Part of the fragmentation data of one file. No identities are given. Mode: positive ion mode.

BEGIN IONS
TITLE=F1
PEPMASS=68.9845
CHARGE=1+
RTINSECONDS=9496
40.496 31
41.039 100
56.966 4
END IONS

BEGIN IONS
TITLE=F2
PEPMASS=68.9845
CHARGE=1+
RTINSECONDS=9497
40.989 100
42.033 75
42.317 7
51.096 57
55.934 79
END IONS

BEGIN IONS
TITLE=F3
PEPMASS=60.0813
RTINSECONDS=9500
42.034 30
43.018 48
44.050 100
45.058 36
45.318 3
49.988 14
60.081 30
END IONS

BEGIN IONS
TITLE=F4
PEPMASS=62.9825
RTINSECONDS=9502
45.988 100
END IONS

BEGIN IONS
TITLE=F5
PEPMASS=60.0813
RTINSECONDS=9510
42.034 15
43.019 38
44.050 100
45.058 56
60.082 23
END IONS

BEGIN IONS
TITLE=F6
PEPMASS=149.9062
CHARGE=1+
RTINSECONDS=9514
56.965 13
61.929 10
67.055 29
67.935 11
71.930 14
72.938 23
80.048 11
83.930 6
86.094 10
94.063 20
105.964 18
132.903 100
133.090 4
133.898 9
135.089 8
END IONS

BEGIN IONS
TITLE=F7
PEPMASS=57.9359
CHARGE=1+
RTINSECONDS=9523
42.034 15
43.043 10
43.065 1
56.048 1
57.935 100
END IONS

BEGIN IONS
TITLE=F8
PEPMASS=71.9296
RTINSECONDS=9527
42.035 29
43.953 10
44.050 39
55.054 3
55.935 58
56.050 23
57.058 10
58.187 2
70.063 3
71.930 100
END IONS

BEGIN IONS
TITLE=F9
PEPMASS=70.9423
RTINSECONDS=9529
42.035 45
42.062 3
42.985 20
43.056 9
44.049 13
53.940 93
54.034 27
55.934 22
55.948 3
70.943 100
END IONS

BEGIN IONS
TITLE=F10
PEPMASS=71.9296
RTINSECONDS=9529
42.035 32
44.051 100
55.019 3
55.053 5
55.935 49
55.958 38
56.050 17
57.059 42
71.929 85
END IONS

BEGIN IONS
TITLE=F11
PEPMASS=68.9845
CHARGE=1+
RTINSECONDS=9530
40.046 5
42.034 100
53.940 67
55.934 14
65.965 53
END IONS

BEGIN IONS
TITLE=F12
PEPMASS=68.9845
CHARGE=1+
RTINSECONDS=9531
40.360 14
40.381 6
40.495 60
40.989 21
41.038 16
42.034 100
53.939 11
65.964 20
END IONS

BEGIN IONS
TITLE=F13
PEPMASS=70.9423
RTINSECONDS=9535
40.026 17
42.238 4
42.413 3
53.939 61
55.934 50
56.129 7
70.942 100
END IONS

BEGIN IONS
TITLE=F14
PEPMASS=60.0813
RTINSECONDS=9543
43.019 30
43.029 16
44.050 100
45.058 37
60.080 24
END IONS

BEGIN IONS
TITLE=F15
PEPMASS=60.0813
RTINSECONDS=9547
42.034 16
43.019 10
44.050 100
45.058 15
56.966 3
60.082 4
END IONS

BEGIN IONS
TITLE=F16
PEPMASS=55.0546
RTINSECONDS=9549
53.939 100
54.940 42
55.000 5
55.030 3
END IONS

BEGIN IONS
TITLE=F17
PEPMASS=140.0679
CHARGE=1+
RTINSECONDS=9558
51.940 4
53.000 10
53.938 3
53.948 7
54.947 100
65.940 3
67.936 5
83.935 15
95.975 4
98.935 10
121.951 5
140.064 6
END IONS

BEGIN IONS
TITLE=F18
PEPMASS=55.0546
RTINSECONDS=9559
53.939 100
53.964 4
54.936 26
54.946 68
55.012 35
END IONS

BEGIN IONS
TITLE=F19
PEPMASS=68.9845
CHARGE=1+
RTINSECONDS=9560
41.039 23
42.034 100
51.940 10
52.940 14
66.168 5
END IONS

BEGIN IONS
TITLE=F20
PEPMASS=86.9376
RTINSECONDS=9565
42.966 5
44.050 5
45.054 21
53.938 20
55.935 8
58.940 10
69.934 100
70.073 3
70.941 19
86.937 23
END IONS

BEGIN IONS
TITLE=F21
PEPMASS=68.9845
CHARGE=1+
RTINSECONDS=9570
40.495 100
41.038 19
42.033 79
42.222 12
65.965 29
END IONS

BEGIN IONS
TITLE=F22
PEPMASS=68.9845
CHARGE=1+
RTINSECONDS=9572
40.494 100
40.987 33
41.039 73
41.310 9
42.036 30
49.987 18
65.966 17
END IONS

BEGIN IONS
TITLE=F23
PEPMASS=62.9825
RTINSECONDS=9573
44.980 42
51.475 100
END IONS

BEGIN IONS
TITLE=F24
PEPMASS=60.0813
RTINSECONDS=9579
43.019 38
44.014 13
44.050 100
45.058 31
60.082 23
END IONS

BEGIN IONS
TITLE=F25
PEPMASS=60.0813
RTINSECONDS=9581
42.036 21
43.019 87
44.051 100
45.058 44
45.370 3
60.079 5
END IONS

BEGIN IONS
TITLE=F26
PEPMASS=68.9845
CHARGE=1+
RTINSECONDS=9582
41.026 35
42.035 92
49.986 23
54.034 100
54.065 4
55.934 61
END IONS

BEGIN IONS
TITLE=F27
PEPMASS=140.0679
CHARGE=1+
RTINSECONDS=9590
53.000 5
54.947 100
55.981 4
57.935 12
58.066 4
65.940 6
70.065 4
83.931 37
94.942 8
95.974 4
96.077 9
97.937 6
98.936 13
121.953 6
122.950 7
140.067 9
END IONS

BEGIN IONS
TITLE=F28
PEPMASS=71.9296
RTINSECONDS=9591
42.035 61
44.051 90
44.139 4
53.039 10
55.055 4
55.935 100
55.957 14
56.050 17
57.058 35
69.053 17
70.064 10
71.930 68
END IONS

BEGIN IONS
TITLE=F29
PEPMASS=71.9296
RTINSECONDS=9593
40.989 7
42.035 46
44.050 100
55.054 22
55.935 47
55.957 4
56.050 22
57.058 27
70.064 10
71.930 47
END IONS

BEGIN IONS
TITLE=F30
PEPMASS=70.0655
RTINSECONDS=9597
51.986 16
53.939 24
55.946 27
55.970 2
57.935 11
68.048 6
70.067 100
END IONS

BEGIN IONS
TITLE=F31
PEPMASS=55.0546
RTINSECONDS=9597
40.030 100
END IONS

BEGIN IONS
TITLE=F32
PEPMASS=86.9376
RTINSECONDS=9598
40.970 30
44.008 3
44.051 13
56.941 20
58.931 5
69.935 100
70.941 20
END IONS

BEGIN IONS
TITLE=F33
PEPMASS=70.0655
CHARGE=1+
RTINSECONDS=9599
41.040 85
42.036 27
43.054 45
53.939 22
70.066 100
END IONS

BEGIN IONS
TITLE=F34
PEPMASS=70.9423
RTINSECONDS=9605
41.038 25
43.018 54
44.050 9
53.939 100
55.934 15
56.038 4
56.049 16
70.944 76
END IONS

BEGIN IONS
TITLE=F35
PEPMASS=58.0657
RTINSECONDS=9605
42.035 100
43.042 18
55.933 4
58.066 57
END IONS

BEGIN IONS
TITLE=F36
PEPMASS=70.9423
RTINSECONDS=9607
43.053 9
44.050 23
53.940 93
54.042 39
55.935 73
70.943 100
END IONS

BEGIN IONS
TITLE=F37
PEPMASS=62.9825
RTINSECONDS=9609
46.969 100
46.996 4
47.589 9
END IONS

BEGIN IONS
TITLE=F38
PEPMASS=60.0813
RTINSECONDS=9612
43.019 24
44.050 100
44.107 3
45.058 33
60.081 48
END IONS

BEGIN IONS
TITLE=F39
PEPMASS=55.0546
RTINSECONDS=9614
53.940 100
53.974 2
54.945 89
54.973 2
55.001 3
END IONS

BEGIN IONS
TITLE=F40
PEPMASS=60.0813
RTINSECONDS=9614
42.035 26
43.018 56
44.014 11
44.050 100
45.057 19
60.082 39
END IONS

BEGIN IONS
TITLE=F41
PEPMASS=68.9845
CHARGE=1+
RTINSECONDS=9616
41.038 78
49.987 100
65.965 85
END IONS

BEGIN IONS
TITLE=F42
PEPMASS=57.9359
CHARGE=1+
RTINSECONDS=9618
42.035 36
43.042 2
44.049 4
55.933 2
56.050 8
57.935 100
END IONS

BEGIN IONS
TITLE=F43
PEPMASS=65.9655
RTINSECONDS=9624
56.965 69
65.964 100
END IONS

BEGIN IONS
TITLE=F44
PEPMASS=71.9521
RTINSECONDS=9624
42.034 37
44.050 100
55.015 7
55.055 56
55.935 75
55.958 23
56.051 11
56.935 22
57.058 81
71.952 62
END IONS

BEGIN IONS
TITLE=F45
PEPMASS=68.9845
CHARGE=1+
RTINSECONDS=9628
40.494 89
41.040 71
41.064 3
42.035 100
65.963 78
END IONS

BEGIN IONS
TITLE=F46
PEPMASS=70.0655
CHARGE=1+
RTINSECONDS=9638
42.035 26
53.939 13
57.936 11
70.065 100
END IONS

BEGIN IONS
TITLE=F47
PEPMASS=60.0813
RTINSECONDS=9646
42.035 22
43.018 17
44.012 5
44.050 100
44.278 4
45.022 5
45.058 30
60.082 6
END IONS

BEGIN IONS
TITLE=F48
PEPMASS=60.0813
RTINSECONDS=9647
43.019 44
44.050 100
45.058 32
60.081 23
END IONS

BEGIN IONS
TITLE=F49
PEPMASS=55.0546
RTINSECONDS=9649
40.494 100
END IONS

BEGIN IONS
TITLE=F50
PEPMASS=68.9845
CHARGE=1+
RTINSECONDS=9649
40.496 6
41.039 100
41.143 4
52.941 34
END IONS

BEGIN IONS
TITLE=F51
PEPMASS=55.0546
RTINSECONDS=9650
53.939 50
54.061 5
54.938 62
54.946 100
54.975 1
END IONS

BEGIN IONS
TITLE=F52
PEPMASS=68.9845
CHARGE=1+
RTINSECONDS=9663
42.033 100
END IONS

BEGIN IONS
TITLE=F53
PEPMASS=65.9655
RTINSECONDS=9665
65.777 2
65.966 100
END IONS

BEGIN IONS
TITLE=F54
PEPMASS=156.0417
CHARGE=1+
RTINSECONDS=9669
52.940 74
52.949 100
56.965 71
68.936 84
72.936 79
82.957 66
83.930 68
95.958 47
96.937 52
96.951 11
98.959 92
99.964 22
100.954 48
114.944 14
156.042 38
END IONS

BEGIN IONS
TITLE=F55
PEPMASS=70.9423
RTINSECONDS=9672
41.038 7
43.019 7
44.051 29
53.940 68
56.051 4
69.061 24
70.942 100
END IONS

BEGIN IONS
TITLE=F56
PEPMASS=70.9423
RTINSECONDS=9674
44.050 33
53.939 100
56.128 3
70.942 64
END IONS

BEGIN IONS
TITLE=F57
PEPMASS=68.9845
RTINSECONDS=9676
40.020 26
41.039 100
44.588 24
49.081 29
65.965 25
END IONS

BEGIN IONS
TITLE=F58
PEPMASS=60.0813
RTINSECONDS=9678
42.034 21
43.018 22
44.050 100
45.022 11
45.058 93
60.081 19
END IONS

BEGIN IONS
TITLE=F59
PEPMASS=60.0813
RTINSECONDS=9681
42.034 7
43.019 26
44.050 100
45.058 52
60.081 20
END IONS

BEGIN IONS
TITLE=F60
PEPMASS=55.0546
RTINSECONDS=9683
53.940 100
53.974 1
54.258 2
54.939 26
END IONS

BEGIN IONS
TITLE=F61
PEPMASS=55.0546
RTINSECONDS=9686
40.494 100
END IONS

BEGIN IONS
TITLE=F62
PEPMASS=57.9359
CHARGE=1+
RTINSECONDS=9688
42.034 24
43.043 14
57.935 100
END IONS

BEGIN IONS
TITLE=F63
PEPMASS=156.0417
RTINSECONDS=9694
44.051 100
57.069 51
67.934 58
68.932 11
82.958 42
110.963 16
114.947 31
142.957 22
END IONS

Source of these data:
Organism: Homo sapiens
Acquired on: 6545 Q-TOF LC/MS
Study: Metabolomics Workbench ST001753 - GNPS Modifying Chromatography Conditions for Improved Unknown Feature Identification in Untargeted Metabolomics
